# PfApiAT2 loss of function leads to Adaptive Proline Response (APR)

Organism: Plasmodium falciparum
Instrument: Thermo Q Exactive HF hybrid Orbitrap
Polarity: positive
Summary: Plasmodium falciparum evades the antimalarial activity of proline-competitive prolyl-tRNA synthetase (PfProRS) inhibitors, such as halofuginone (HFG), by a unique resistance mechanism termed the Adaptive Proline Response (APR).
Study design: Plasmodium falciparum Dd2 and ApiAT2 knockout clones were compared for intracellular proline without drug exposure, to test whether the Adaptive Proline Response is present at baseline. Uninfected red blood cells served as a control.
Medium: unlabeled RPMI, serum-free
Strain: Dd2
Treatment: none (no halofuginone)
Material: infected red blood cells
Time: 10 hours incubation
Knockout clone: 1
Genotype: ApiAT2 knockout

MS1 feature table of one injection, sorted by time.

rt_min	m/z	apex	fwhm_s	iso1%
4.66	368.424	5.5e5	11	-
4.66	186.238	4.3e5	7	-
4.66	574.490	2.1e5	2	-
4.66	334.277	5.6e5	12	-
4.66	578.521	3.7e5	5	-
4.66	214.079	2.8e5	3	-
4.67	332.330	5.3e5	6	-
4.67	576.505	4.4e5	5	-
4.67	314.276	2.3e5	4	-
4.67	499.056	2.7e5	9	-
4.67	298.346	2.5e5	12	-
4.68	270.315	5.0e5	6	-
4.68	391.283	2.0e5	2	-
4.68	186.243	3.8e5	7	-
4.68	497.059	2.2e5	3	-
4.68	242.284	2.2e5	7	-
4.68	158.096	2.0e5	4	-
4.69	186.291	2.9e5	14	-
4.69	331.303	2.1e5	4	-
4.69	144.938	2.9e5	19	-
4.69	320.294	2.3e5	15	-
4.69	187.218	1.6e6	3	-
4.69	83.576	1.1e6	2	-
4.69	110.020	6.2e5	4	-
4.69	671.176	5.6e5	2	-
4.69	83.827	2.8e5	13	-
4.70	98.512	9.2e5	2	-
4.71	77.038	2.6e5	11	-
4.71	337.320	8.8e5	11	-
4.71	350.305	8.6e5	10	33
4.71	340.046	6.7e5	3	-
4.71	336.052	4.2e5	5	-
4.71	212.074	3.4e5	19	-
4.71	203.930	2.9e5	3	-
4.71	306.278	2.9e5	4	-
4.71	333.618	2.4e5	13	-
4.71	335.008	2.1e5	14	-
4.71	369.427	2.0e5	2	-
4.72	186.512	4.8e5	14	-
4.72	200.237	4.5e5	6	-
4.72	344.242	3.9e5	8	-
4.72	304.299	3.6e5	7	-
4.72	448.050	3.1e5	10	-
4.72	249.184	2.9e5	4	-
4.72	713.064	2.6e5	6	-
4.72	362.253	1.2e6	8	-
4.72	86.096	9.2e5	5	-
4.72	185.934	5.1e5	16	-
4.72	286.273	4.3e5	4	-
4.72	358.331	2.4e5	2	-
4.72	188.232	2.4e5	4	-
4.73	348.289	1.6e6	13	-
4.73	100.111	2.3e5	5	-
4.73	326.232	5.4e5	10	-
4.73	715.061	3.2e5	2	-
4.73	330.300	9.5e5	16	20
4.73	363.256	3.1e5	5	-
4.73	262.180	2.6e5	14	-
4.74	178.159	2.3e5	3	-
4.74	316.284	2.1e5	5	-
4.74	230.247	4.9e5	6	-
4.74	113.964	2.2e5	6	-
4.75	187.218	1.7e6	4	19
4.75	142.159	2.7e5	8	-
4.75	349.292	3.5e5	6	-
4.75	216.095	3.1e5	3	-
4.75	214.078	2.8e5	3	-
4.75	209.201	2.1e5	4	-
4.75	234.221	2.0e5	7	-
4.76	128.143	5.4e5	6	-
4.76	102.091	2.2e5	4	-
4.77	184.206	6.0e5	3	-
4.77	652.149	2.0e5	4	-
4.77	244.263	8.0e5	6	-
4.77	377.144	3.2e5	3	-
4.77	130.154	2.3e5	5	-
4.77	74.024	5.1e5	2	-
4.77	312.362	3.3e5	10	-
4.77	205.927	2.3e5	10	-
4.77	287.341	2.0e5	6	-
4.77	298.346	1.9e5	5	-
4.79	351.308	2.3e5	4	-
4.79	178.054	6.0e5	6	-
4.79	160.022	3.6e5	26	-
4.80	146.980	9.0e5	7	-
4.80	71.081	3.3e5	7	-
4.80	229.272	2.4e5	6	-
4.81	338.341	1.5e6	1	-
4.81	200.201	1.0e6	9	13
4.81	182.190	3.1e5	6	-
4.81	121.966	2.2e5	12	-
4.81	402.357	2.0e5	5	-
4.81	215.089	2.1e5	4	-
4.82	228.268	1.2e6	8	-
4.82	131.045	6.5e5	6	-
4.82	74.024	6.4e5	2	-
4.82	218.211	5.4e5	8	-
4.82	199.032	4.2e5	6	-
4.82	144.174	3.2e5	7	-
4.82	499.056	3.0e5	4	-
4.82	274.274	2.8e5	4	-
4.82	381.253	2.8e5	3	-
4.82	497.059	2.0e5	11	-
4.82	338.341	3.9e5	1	-
4.82	367.237	3.1e5	3	26
4.83	74.096	9.0e5	9	-
4.83	259.282	1.6e6	7	-
4.83	214.100	2.6e5	8	-
4.83	103.956	2.0e5	17	-
4.85	239.148	7.6e5	9	-
4.85	364.284	2.1e5	5	-
4.87	164.056	1.4e6	7	6
4.87	298.310	1.3e6	9	-
4.87	102.128	6.0e5	5	-
4.87	83.060	5.1e5	9	-
4.87	122.097	6.9e5	3	-
4.88	214.098	2.2e5	8	-
4.88	138.042	1.0e6	1	-
4.88	299.313	2.8e5	9	-
4.88	261.130	2.3e5	8	-
4.88	342.043	2.3e5	6	-
4.89	118.065	8.0e5	2	-
4.89	158.096	7.7e5	3	13
4.90	74.096	1.1e6	5	-
4.90	118.065	8.5e5	7	-
4.90	102.128	8.0e5	5	-
4.90	146.154	7.2e5	9	-
4.90	288.289	6.6e5	1	18
4.90	338.341	5.2e5	1	-
4.90	215.089	2.0e5	7	-
4.91	137.039	8.5e5	4	-
4.91	300.325	2.7e5	9	-
4.91	122.097	1.1e6	3	9
4.91	119.035	6.9e5	2	-
4.91	83.060	5.0e5	3	-
4.91	144.138	2.8e5	10	-
4.92	137.041	1.2e6	2	-
4.92	110.035	5.1e5	3	-
4.92	214.081	2.6e5	4	-
4.92	191.048	2.4e5	6	-
4.92	441.239	2.1e5	3	-
4.93	175.071	1.5e6	6	8
4.93	308.294	2.9e5	3	30
4.93	142.122	2.3e5	9	-
4.93	746.567	2.3e5	2	-
4.93	744.551	2.1e5	3	-
4.93	742.537	6.1e5	2	39
4.93	720.552	5.7e5	2	39
4.93	282.278	5.4e5	3	-
4.93	198.097	4.1e5	5	-
4.93	629.489	3.5e5	2	42
4.93	189.087	3.4e5	5	-
4.93	740.521	3.0e5	2	46
4.93	361.273	2.6e5	3	-
4.93	714.505	2.5e5	3	-
4.93	725.509	2.1e5	3	44
4.93	621.486	1.9e5	3	-
4.94	690.504	3.8e5	3	48
4.94	655.506	2.8e5	3	62
4.94	780.573	2.0e5	3	-
4.94	591.534	1.8e6	2	44
4.94	573.487	1.7e6	2	39
4.94	749.531	1.5e6	2	52
4.94	623.502	1.4e6	2	43
4.94	629.548	1.3e6	4	43
4.94	597.487	1.2e6	3	38
4.94	549.488	1.2e6	2	45
4.94	797.529	9.2e5	3	55
4.94	563.502	9.2e5	2	40
4.94	773.531	9.2e5	3	49
4.94	589.518	9.1e5	2	50
4.94	771.514	8.8e5	2	50
4.94	764.542	7.6e5	2	37
4.94	747.516	6.6e5	2	48
4.94	718.536	5.8e5	3	38
4.94	173.021	4.7e5	2	-
4.94	493.292	3.8e5	2	31
4.94	649.518	3.6e5	2	34
4.94	310.310	3.6e5	3	19
4.94	617.549	3.2e5	2	-
4.94	762.527	2.9e5	2	-
4.94	613.517	2.9e5	2	-
4.94	657.522	2.6e5	2	38
4.94	716.520	2.4e5	2	38
4.94	475.281	2.3e5	2	48
4.94	180.086	2.1e5	5	-
4.95	651.533	1.6e6	2	44
4.95	777.562	1.3e6	3	44
4.95	788.542	8.9e5	2	37
4.95	147.076	7.4e5	3	-
4.95	799.545	7.0e5	3	-
4.95	227.033	6.6e5	2	-
4.95	337.273	5.3e5	3	-
4.95	795.514	5.2e5	2	51
4.95	692.520	5.1e5	3	50
4.95	341.304	4.7e5	2	-
4.95	769.498	3.6e5	2	41
4.95	786.526	3.0e5	2	39
4.95	587.503	2.7e5	2	57
4.95	591.498	2.7e5	2	-
